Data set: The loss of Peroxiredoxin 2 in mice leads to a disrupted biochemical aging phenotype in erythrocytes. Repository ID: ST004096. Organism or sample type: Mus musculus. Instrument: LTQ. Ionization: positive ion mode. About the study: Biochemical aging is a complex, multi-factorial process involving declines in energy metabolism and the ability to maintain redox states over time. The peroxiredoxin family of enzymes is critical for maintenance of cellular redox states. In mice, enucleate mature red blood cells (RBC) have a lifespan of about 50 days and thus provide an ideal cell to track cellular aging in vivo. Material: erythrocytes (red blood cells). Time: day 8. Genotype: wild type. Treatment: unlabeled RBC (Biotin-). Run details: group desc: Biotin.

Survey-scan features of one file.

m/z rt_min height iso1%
277.2 6.12 1.9e4 -
292.2 6.12 1.8e4 -
882.3 6.12 1.7e4 -
545.9 6.12 1.7e4 -
923.8 6.12 1.6e4 62
282.3 6.12 1.3e4 -
132.3 6.12 1.3e4 -
378.3 6.12 1.2e4 -
611.9 6.12 1.2e4 -
911.7 6.12 1.0e4 -
659.4 6.13 3.7e4 -
399.2 6.13 3.5e4 -
900.5 6.13 3.4e4 37
434.5 6.13 3.0e4 -
608.1 6.13 2.9e4 -
403.5 6.13 2.9e4 -
233.0 6.13 2.0e4 -
381.3 6.13 2.0e4 -
582.2 6.13 2.0e4 -
231.1 6.13 1.7e4 -
909.5 6.13 1.7e4 -
244.2 6.13 1.6e4 -
517.8 6.13 1.5e4 -
710.9 6.13 1.4e4 -
866.9 6.13 1.4e4 -
214.1 6.13 1.2e4 -
916.1 6.13 1.1e4 -
830.7 6.14 5.2e4 -
435.2 6.14 4.9e4 -
427.2 6.14 4.4e4 -
375.3 6.14 3.9e4 -
464.1 6.14 2.2e4 -
521.5 6.14 2.1e4 -
238.3 6.14 1.9e4 -
799.7 6.14 1.9e4 -
878.5 6.14 1.8e4 -
315.3 6.14 1.7e4 -
310.4 6.14 1.5e4 -
844.9 6.14 1.5e4 -
705.4 6.14 1.4e4 -
